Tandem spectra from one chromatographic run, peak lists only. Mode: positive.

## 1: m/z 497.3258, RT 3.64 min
very strong (> 50 %): 497.3219. medium (4–15 %): 417.1635 / 494.3080 / 495.3083. weak (≤ 4 %): 257.1614 / 279.7044 / 284.9849 / 451.2524 / 482.3378 / 494.8459.

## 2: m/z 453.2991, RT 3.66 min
very strong (> 50 %): 453.2940. medium (4–15 %): 371.1672 / 450.2799 / 450.7829.

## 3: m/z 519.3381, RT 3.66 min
very strong (> 50 %): 517.3698. strong (15–50 %): 519.3411. medium (4–15 %): 516.3246.

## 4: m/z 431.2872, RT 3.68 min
very strong (> 50 %): 429.3210 / 431.2811. medium (4–15 %): 261.1223 / 341.2347 / 348.2055 / 374.2241 / 394.4324 / 428.2733 / 428.7706. weak (≤ 4 %): 311.3011 / 312.1539 / 428.4148.

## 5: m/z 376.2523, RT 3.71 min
very strong (> 50 %): 376.2471. strong (15–50 %): 264.1195. medium (4–15 %): 164.1087 / 316.2271 / 317.2284 / 374.2332. weak (≤ 4 %): 115.0688 / 155.1141 / 160.0592 / 182.1154 / 265.1379 / 313.0517 / 319.1944 / 351.1694 / 374.3722.

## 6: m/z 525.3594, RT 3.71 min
very strong (> 50 %): 291.1945. strong (15–50 %): 175.1543 / 234.1447 / 264.0971 / 279.2354 / 291.6972 / 312.1768 / 327.2183 / 330.7192 / 341.2569 / 342.2672 / 361.8124 / 376.2413 / 416.2278 / 465.3303 / 485.3420 / 509.9077 / 522.3257 / 522.8320 / 523.3555. medium (4–15 %): 365.2029.

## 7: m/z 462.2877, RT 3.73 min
very strong (> 50 %): 462.2820. strong (15–50 %): 402.2699 / 460.2621. medium (4–15 %): 208.1302 / 220.1292 / 221.1186 / 224.1300 / 226.1473 / 268.1630 / 277.0034 / 281.0697 / 290.1472 / 342.2444 / 348.1354 / 367.0851 / 399.2465 / 400.2437 / 459.3503.

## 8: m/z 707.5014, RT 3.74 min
very strong (> 50 %): 355.2812. strong (15–50 %): 341.2586 / 356.2862 / 376.2516 / 425.2358. medium (4–15 %): 342.2715 / 351.1777 / 354.1061 / 368.3483 / 408.9285 / 617.4638 / 636.4008 / 666.3903 / 705.3138.

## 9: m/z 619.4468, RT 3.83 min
very strong (> 50 %): 619.4423. weak (≤ 4 %): 150.1212 / 321.0412 / 431.2402 / 449.1942.

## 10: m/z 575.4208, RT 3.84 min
very strong (> 50 %): 212.1232 / 302.2084. strong (15–50 %): 388.2531 / 516.3144 / 573.3708. medium (4–15 %): 213.1293 / 293.1691 / 303.2090 / 384.3027 / 385.2092 / 389.2494 / 407.2465 / 458.2621 / 464.2183 / 517.3633.

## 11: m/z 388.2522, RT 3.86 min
very strong (> 50 %): 276.1232. strong (15–50 %): 149.1014 / 176.1105 / 194.1185 / 212.1292 / 328.2274. medium (4–15 %): 148.1155 / 166.1168 / 167.1065 / 195.1210 / 216.0997 / 277.1241 / 278.1280 / 296.3387 / 313.8522 / 385.2877. weak (≤ 4 %): 134.0959 / 177.1155 / 213.1386 / 385.1707.

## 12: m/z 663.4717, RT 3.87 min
very strong (> 50 %): 663.4623. strong (15–50 %): 388.2431. medium (4–15 %): 302.2065 / 306.1484 / 309.1529 / 334.1702 / 382.2343 / 383.2093 / 385.1718 / 386.2016 / 389.2333 / 395.2477 / 435.2737 / 473.2518 / 512.3274 / 519.3199 / 551.3034 / 602.3555 / 661.4584. weak (≤ 4 %): 212.1138 / 542.3218 / 660.4032.

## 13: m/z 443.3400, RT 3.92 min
very strong (> 50 %): 125.0615 / 331.1652 / 359.2336 / 365.2145. strong (15–50 %): 373.2560 / 385.1830 / 389.1198.

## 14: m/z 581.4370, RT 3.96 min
very strong (> 50 %): 368.3507. strong (15–50 %): 311.2961 / 369.3541. medium (4–15 %): 123.1159 / 251.0923 / 312.3020 / 394.3631 / 579.3126. weak (≤ 4 %): 211.1084 / 379.2162 / 519.3012 / 521.2918.

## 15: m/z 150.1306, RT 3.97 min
very strong (> 50 %): 135.1053 / 150.1293. medium (4–15 %): 134.0986 / 136.1095. weak (≤ 4 %): 120.0817 / 122.0997.

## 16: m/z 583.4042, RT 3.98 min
very strong (> 50 %): 368.3524. strong (15–50 %): 311.2946 / 369.3565. medium (4–15 %): 312.2961 / 370.3571 / 394.3721 / 581.3387.

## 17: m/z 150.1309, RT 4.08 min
very strong (> 50 %): 150.1287. strong (15–50 %): 135.1049. medium (4–15 %): 134.0975 / 136.1079. weak (≤ 4 %): 120.0811.

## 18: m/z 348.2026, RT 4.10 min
very strong (> 50 %): 219.1774 / 335.1529. strong (15–50 %): 317.1402 / 336.1561. medium (4–15 %): 175.0350 / 193.0378 / 203.1427 / 220.1813 / 263.1306 / 294.3574 / 318.1496 / 337.1411 / 346.3387 / 348.2006.

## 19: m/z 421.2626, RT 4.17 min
very strong (> 50 %): 421.2578. medium (4–15 %): 153.0585 / 309.1363. weak (≤ 4 %): 171.0664 / 310.1335 / 311.1331 / 337.1922 / 355.2178 / 385.2849 / 419.2921.

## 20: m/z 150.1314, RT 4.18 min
very strong (> 50 %): 150.1289. strong (15–50 %): 135.1052. medium (4–15 %): 134.0986 / 136.1090. weak (≤ 4 %): 120.0800.

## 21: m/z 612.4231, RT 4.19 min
very strong (> 50 %): 212.1244 / 609.3527. strong (15–50 %): 150.1299 / 338.8719 / 544.2574 / 572.2245 / 609.0881 / 610.3732 / 610.5330.

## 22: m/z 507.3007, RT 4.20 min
very strong (> 50 %): 504.3294 / 507.2932. strong (15–50 %): 447.2722 / 505.3370. medium (4–15 %): 151.0795 / 179.0682 / 197.0853 / 253.1425 / 335.1544 / 392.2038 / 393.1982 / 395.1609 / 421.2528 / 444.3203 / 448.2757 / 449.2863. weak (≤ 4 %): 198.0989 / 223.1102 / 236.1428 / 309.1952 / 311.1563 / 313.1592 / 332.2010 / 335.2666 / 361.2428 / 388.2690 / 396.1605 / 404.8012 / 451.2226 / 503.3064.

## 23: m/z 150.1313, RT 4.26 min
very strong (> 50 %): 150.1300. strong (15–50 %): 135.1054. medium (4–15 %): 134.0982. weak (≤ 4 %): 120.0788 / 136.1112.

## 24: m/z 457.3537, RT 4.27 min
very strong (> 50 %): 457.3498. weak (≤ 4 %): 391.2801 / 455.4426.

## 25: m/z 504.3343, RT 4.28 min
very strong (> 50 %): 504.3292. strong (15–50 %): 444.3082 / 502.3156. medium (4–15 %): 236.1297 / 254.1396 / 332.1852 / 388.2447 / 392.2087 / 442.2896 / 445.3125 / 447.2676 / 501.3792. weak (≤ 4 %): 146.0878 / 181.1184 / 190.1200 / 197.0822 / 206.1251 / 208.1270 / 234.1266 / 249.1100 / 252.1245 / 253.1421 / 254.0111 / 255.1342 / 256.2829 / 276.1081 / 305.1715 / 330.1678 / 333.1879 / 335.1320 / 389.2386 / 390.1896 / 391.1797 / 393.2131 / 446.3159 / 448.2579.

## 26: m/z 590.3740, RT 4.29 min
very strong (> 50 %): 590.3684. strong (15–50 %): 470.3235 / 530.3446 / 588.3483. medium (4–15 %): 189.1347 / 216.1423 / 262.1405 / 278.1385 / 280.1605 / 281.1479 / 302.1297 / 335.2104 / 356.1722 / 358.2207 / 374.2238 / 416.2111 / 418.2201 / 419.2458 / 471.3258 / 474.2839 / 475.2777 / 476.2350 / 478.2224 / 479.2279 / 528.3344 / 529.1141 / 529.3253 / 531.3484. weak (≤ 4 %): 277.1647 / 336.2072 / 363.1403 / 414.2657 / 417.2269 / 508.3763 / 532.3612 / 587.4001.

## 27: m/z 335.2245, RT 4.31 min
very strong (> 50 %): 335.2215. strong (15–50 %): 168.0304 / 223.0943. medium (4–15 %): 224.1046 / 225.1057 / 275.0755. weak (≤ 4 %): 222.9024 / 276.0865.

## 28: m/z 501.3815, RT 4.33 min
very strong (> 50 %): 442.2943 / 444.3092. strong (15–50 %): 236.1248 / 249.1089 / 254.1381 / 330.1702 / 332.1871 / 335.2159 / 392.2019 / 443.3003 / 445.3027 / 499.3510. medium (4–15 %): 247.0962 / 252.1262 / 255.1412 / 276.1184 / 303.1499 / 305.1769 / 388.2449 / 393.2145 / 498.3464.

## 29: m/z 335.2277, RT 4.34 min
very strong (> 50 %): 168.0317 / 223.0922 / 224.1197.

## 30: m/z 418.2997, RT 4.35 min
very strong (> 50 %): 418.2952. strong (15–50 %): 306.1704. medium (4–15 %): 304.1584 / 416.2755. weak (≤ 4 %): 171.0695 / 307.1733 / 309.1323 / 361.2555 / 362.2257.

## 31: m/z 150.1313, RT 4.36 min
very strong (> 50 %): 135.1054 / 150.1288. medium (4–15 %): 134.0981 / 136.1085.

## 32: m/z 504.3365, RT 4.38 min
very strong (> 50 %): 444.3045 / 502.3127. strong (15–50 %): 178.0284 / 216.1039 / 234.1152 / 303.1644 / 304.1908 / 329.1803 / 330.1692 / 332.1828 / 335.2140 / 360.2245 / 386.2193 / 392.1985 / 442.2890 / 501.3536. medium (4–15 %): 393.2050 / 443.2917.

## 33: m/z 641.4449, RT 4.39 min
very strong (> 50 %): 157.1046 / 541.3198 / 609.5515 / 623.4157 / 628.6310 / 638.3932 / 639.3911.

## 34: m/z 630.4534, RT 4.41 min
very strong (> 50 %): 628.4073 / 628.9062.

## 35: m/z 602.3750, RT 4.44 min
very strong (> 50 %): 602.3672. strong (15–50 %): 274.1457 / 292.1538 / 430.2208 / 542.3427. medium (4–15 %): 228.1418 / 246.1523 / 247.1531 / 256.1437 / 293.1649 / 366.2288 / 370.1968 / 426.2526 / 482.3203 / 483.3225 / 490.2439 / 543.3532. weak (≤ 4 %): 147.0906 / 218.1515 / 219.1507 / 230.1584 / 233.1541 / 269.1521 / 275.1471 / 310.1619 / 325.2085 / 329.1849 / 347.1423 / 348.2164 / 371.1878 / 393.2259 / 431.2202 / 486.2763 / 521.3989 / 566.0094 / 598.8940.

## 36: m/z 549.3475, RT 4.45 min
very strong (> 50 %): 549.3402. strong (15–50 %): 276.1641 / 377.1945 / 437.2095 / 489.3186. medium (4–15 %): 217.1290 / 225.0786 / 258.1545 / 259.1581 / 265.0661 / 277.1640 / 322.1645 / 336.1794 / 378.2105 / 380.1476 / 392.2462 / 438.2254 / 490.3262 / 546.3784 / 547.3680. weak (≤ 4 %): 207.0638 / 249.1081 / 266.0889 / 304.1256 / 323.1770 / 350.2505 / 382.1878 / 419.2013 / 434.2764 / 447.4326 / 449.3253 / 481.2517.

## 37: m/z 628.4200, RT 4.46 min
very strong (> 50 %): 267.1264 / 291.1831 / 299.2170 / 306.6997 / 349.2278 / 386.2042 / 421.2510 / 422.2463 / 572.3749 / 626.4081. strong (15–50 %): 288.9297 / 430.2884 / 453.3099 / 460.2600 / 485.2815 / 518.2957 / 569.3740 / 584.4110 / 625.4412.

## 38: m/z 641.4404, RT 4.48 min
very strong (> 50 %): 150.1273 / 606.3831 / 639.4054. strong (15–50 %): 292.1509 / 307.0932 / 371.2247 / 419.3304 / 430.2816 / 457.3224 / 460.2696 / 485.2647 / 489.3046 / 528.2183 / 581.4127 / 582.3030 / 606.8906 / 607.3883 / 613.4293 / 621.4120 / 625.4526 / 638.4161.

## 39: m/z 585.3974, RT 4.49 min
very strong (> 50 %): 421.2541. strong (15–50 %): 317.1888 / 361.2351 / 422.2578 / 516.3271 / 583.4115. medium (4–15 %): 253.1542 / 255.1099 / 271.1811 / 335.2060 / 388.2643 / 473.2607 / 479.4563 / 484.9573 / 517.3269 / 528.3707 / 529.3774 / 581.8724 / 582.3860.

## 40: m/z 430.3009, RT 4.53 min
very strong (> 50 %): 318.1701. strong (15–50 %): 319.1720 / 427.3369. medium (4–15 %): 428.3373.

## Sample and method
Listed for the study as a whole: unidentified soil organisms, unidentified plant colonizing microorganisms
Instrument: micrOTOF-Q II
Preparation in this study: Swabs soaked in ethyl acetate used to sample plant surfaces and soil; extracts analysed by LC-MS on a micrOTOF-Q II.
Sample: material: leaf swab; extract: ethyl acetate
Title: Tomato Plant 3D Swabs with controls
MassIVE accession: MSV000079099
